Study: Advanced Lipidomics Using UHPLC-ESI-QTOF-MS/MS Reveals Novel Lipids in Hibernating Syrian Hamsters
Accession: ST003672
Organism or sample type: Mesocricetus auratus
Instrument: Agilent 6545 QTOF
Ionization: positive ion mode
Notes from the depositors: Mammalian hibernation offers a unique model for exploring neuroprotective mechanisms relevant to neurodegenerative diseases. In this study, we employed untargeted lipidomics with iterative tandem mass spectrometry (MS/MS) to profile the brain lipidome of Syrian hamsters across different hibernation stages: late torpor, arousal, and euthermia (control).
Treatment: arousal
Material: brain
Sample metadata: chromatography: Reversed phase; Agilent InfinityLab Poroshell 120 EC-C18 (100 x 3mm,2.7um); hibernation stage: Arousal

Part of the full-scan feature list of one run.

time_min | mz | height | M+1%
11.31 | 529.423 | 6.0e2 | -
11.31 | 735.571 | 5.6e2 | -
11.32 | 1480.106 | 2.4e3 | 95
11.32 | 766.515 | 1.4e3 | 44
11.32 | 812.515 | 1.2e3 | 47
11.32 | 401.348 | 1.2e3 | -
11.32 | 443.345 | 1.1e3 | -
11.32 | 1522.056 | 1.0e3 | 110
11.32 | 1546.055 | 9.8e2 | 72
11.32 | 788.496 | 9.7e2 | -
11.32 | 732.561 | 9.7e2 | -
11.32 | 584.526 | 8.3e2 | -
11.32 | 457.410 | 7.4e2 | -
11.34 | 614.483 | 3.7e3 | -
11.34 | 878.525 | 2.6e3 | 58
11.34 | 782.571 | 1.3e3 | 54
11.34 | 952.523 | 1.2e3 | -
11.34 | 838.517 | 1.0e3 | -
11.34 | 790.512 | 9.7e2 | -
11.34 | 894.518 | 9.5e2 | -
11.34 | 587.539 | 6.9e2 | -
11.34 | 397.304 | 6.8e2 | -
11.34 | 939.502 | 5.3e2 | -
11.36 | 725.675 | 1.5e3 | -
11.36 | 764.573 | 1.4e3 | -
11.36 | 711.659 | 1.1e3 | -
11.36 | 984.469 | 9.2e2 | -
11.36 | 692.664 | 7.7e2 | -
11.36 | 881.507 | 7.5e2 | -
11.37 | 584.473 | 2.4e3 | -
11.37 | 670.535 | 2.0e3 | 45
11.37 | 668.673 | 1.2e3 | -
11.37 | 686.537 | 8.4e2 | -
11.37 | 389.259 | 6.7e2 | -
11.39 | 1205.037 | 2.0e3 | 83
11.39 | 673.526 | 6.3e2 | -
11.39 | 714.577 | 6.1e2 | -
11.39 | 133.086 | 6.0e2 | -
11.41 | 617.513 | 3.0e3 | 38
11.41 | 599.502 | 2.0e3 | -
11.41 | 313.274 | 1.7e3 | -
11.41 | 234.185 | 1.0e3 | -
11.41 | 465.332 | 8.4e2 | -
11.41 | 823.536 | 8.3e2 | -
11.41 | 834.607 | 7.0e2 | -
11.42 | 104.107 | 1.5e3 | -
11.42 | 395.356 | 1.4e3 | -
11.42 | 983.257 | 1.3e3 | 66
11.42 | 398.232 | 9.3e2 | -
11.42 | 188.968 | 6.6e2 | -
11.42 | 512.501 | 5.8e2 | -
11.44 | 1023.282 | 1.7e3 | 97
11.44 | 842.542 | 1.3e3 | -
11.44 | 982.256 | 1.3e3 | -
11.44 | 870.669 | 1.3e3 | 63
11.44 | 190.942 | 7.6e2 | -
11.44 | 948.586 | 7.0e2 | -
11.44 | 241.039 | 6.1e2 | -
11.46 | 609.593 | 2.0e3 | 50
11.46 | 435.265 | 1.5e3 | -
11.46 | 143.125 | 8.7e2 | -
11.46 | 964.581 | 6.9e2 | -
11.46 | 319.283 | 6.7e2 | -
11.47 | 483.409 | 2.5e3 | -
11.47 | 453.398 | 1.5e3 | -
11.47 | 405.368 | 1.3e3 | -
11.47 | 409.371 | 8.7e2 | -
11.47 | 942.619 | 6.5e2 | -
11.49 | 804.590 | 1.7e3 | -
11.49 | 742.616 | 1.4e3 | -
11.49 | 928.644 | 1.2e3 | -
11.49 | 594.351 | 1.1e3 | -
11.49 | 389.397 | 1.0e3 | -
11.49 | 228.195 | 7.2e2 | -
11.49 | 341.397 | 6.7e2 | -
11.51 | 643.530 | 3.9e3 | 41
11.51 | 862.624 | 3.7e3 | 59
11.51 | 864.645 | 3.7e3 | -
11.51 | 770.570 | 3.4e3 | 61
11.51 | 738.624 | 2.9e3 | -
11.51 | 798.538 | 2.8e3 | -
11.51 | 625.518 | 2.3e3 | 42
11.51 | 792.554 | 1.6e3 | -
11.51 | 339.289 | 1.6e3 | -
11.51 | 540.304 | 1.2e3 | -
11.51 | 798.092 | 1.1e3 | -
11.51 | 866.652 | 6.5e2 | -
11.52 | 794.593 | 2.7e3 | 47
11.52 | 920.685 | 1.1e3 | -
11.52 | 880.542 | 9.0e2 | -
11.52 | 272.258 | 7.1e2 | -
11.54 | 720.554 | 3.7e3 | -
11.54 | 952.612 | 3.4e3 | 59
11.54 | 888.647 | 1.8e3 | 57
11.54 | 956.556 | 1.6e3 | 53
11.54 | 974.603 | 1.6e3 | 65
11.54 | 767.578 | 1.5e3 | -
11.54 | 742.537 | 1.3e3 | -
11.54 | 541.451 | 1.2e3 | -
11.54 | 908.589 | 1.1e3 | -
11.56 | 868.558 | 3.9e3 | 56
11.56 | 610.541 | 2.1e3 | 44
11.56 | 998.546 | 1.5e3 | 59
11.56 | 862.699 | 1.5e3 | -
11.56 | 990.598 | 1.5e3 | 60
11.56 | 628.357 | 1.1e3 | -
11.56 | 850.593 | 1.0e3 | -
11.56 | 428.377 | 9.2e2 | -
11.56 | 575.499 | 8.5e2 | -
11.57 | 852.587 | 3.2e3 | 49
11.57 | 388.394 | 3.0e3 | -
11.57 | 615.490 | 2.7e3 | 37
11.57 | 842.571 | 1.1e3 | -
11.57 | 449.395 | 9.9e2 | -
11.57 | 946.573 | 8.4e2 | -
11.59 | 822.601 | 3.4e3 | -
11.59 | 823.605 | 3.3e3 | -
11.59 | 676.634 | 3.0e3 | 50
11.59 | 921.592 | 1.2e3 | -
11.59 | 824.517 | 1.0e3 | -
11.59 | 488.395 | 9.3e2 | -
11.59 | 465.388 | 9.1e2 | -
11.61 | 799.641 | 2.7e3 | -
11.61 | 612.591 | 2.1e3 | -
11.61 | 878.631 | 2.1e3 | -
11.61 | 572.452 | 1.8e3 | -
11.61 | 799.543 | 1.5e3 | -
11.61 | 350.326 | 1.4e3 | -
11.61 | 600.518 | 1.1e3 | -
11.62 | 734.613 | 4.1e3 | 46
11.62 | 641.545 | 2.0e3 | -
11.62 | 872.538 | 1.8e3 | -
11.62 | 838.708 | 1.1e3 | -
11.62 | 479.405 | 1.1e3 | -
11.62 | 363.311 | 9.3e2 | -
11.62 | 757.584 | 8.4e2 | -
11.64 | 858.713 | 4.1e3 | 59
11.64 | 716.557 | 3.4e3 | 42
11.64 | 149.023 | 3.2e3 | -
11.64 | 936.617 | 3.0e3 | -
11.64 | 819.593 | 2.8e3 | -
11.64 | 892.652 | 2.0e3 | -
11.64 | 636.560 | 1.8e3 | -
11.64 | 738.540 | 1.5e3 | -
11.64 | 424.339 | 1.3e3 | -
11.64 | 358.367 | 9.0e2 | -
11.66 | 568.563 | 3.9e3 | -
11.66 | 800.556 | 3.4e3 | -
11.66 | 408.368 | 3.0e3 | -
11.66 | 824.602 | 2.5e3 | -
11.66 | 340.393 | 2.4e3 | -
11.66 | 590.547 | 1.7e3 | -
11.66 | 429.375 | 1.2e3 | -
11.66 | 898.552 | 1.2e3 | -
11.66 | 713.567 | 1.0e3 | -
11.66 | 312.362 | 1.0e3 | -
11.67 | 505.386 | 3.9e3 | -
11.67 | 916.644 | 2.2e3 | -
11.67 | 922.699 | 1.7e3 | -
11.67 | 450.341 | 1.3e3 | -
11.67 | 372.321 | 1.2e3 | -
11.67 | 463.316 | 1.1e3 | -
11.67 | 732.548 | 8.1e2 | -
11.69 | 452.394 | 4.2e3 | -
11.69 | 852.690 | 4.1e3 | 52
11.69 | 866.587 | 3.2e3 | -
11.69 | 888.569 | 1.6e3 | 57
11.69 | 818.669 | 1.3e3 | -
11.69 | 632.586 | 1.3e3 | -
11.69 | 464.430 | 1.1e3 | -
11.69 | 413.265 | 9.5e2 | -
11.71 | 391.351 | 1.9e3 | -
11.71 | 702.649 | 1.8e3 | 60
11.71 | 557.447 | 1.7e3 | -
11.71 | 388.317 | 1.2e3 | -
11.71 | 603.509 | 9.4e2 | -
11.71 | 596.509 | 8.7e2 | -
11.71 | 640.536 | 8.7e2 | -
11.71 | 279.159 | 6.8e2 | -
11.72 | 826.676 | 4.0e3 | -
11.72 | 496.421 | 3.8e3 | -
11.72 | 827.674 | 3.8e3 | -
11.72 | 394.352 | 3.8e3 | -
11.72 | 439.382 | 2.1e3 | -
11.72 | 477.369 | 1.4e3 | -
11.72 | 666.686 | 1.4e3 | -
11.72 | 792.605 | 1.4e3 | -
11.72 | 371.162 | 1.4e3 | -
11.72 | 586.461 | 1.3e3 | -
11.72 | 143.125 | 9.1e2 | -
11.72 | 485.439 | 8.1e2 | -
11.72 | 355.368 | 7.9e2 | -
11.72 | 552.484 | 7.8e2 | -
11.74 | 784.659 | 4.0e3 | -
11.74 | 580.567 | 3.4e3 | -
11.74 | 627.492 | 3.4e3 | -
11.74 | 628.498 | 2.9e3 | -
11.74 | 602.547 | 2.7e3 | -
11.74 | 385.379 | 2.4e3 | 34
11.74 | 562.557 | 1.9e3 | -
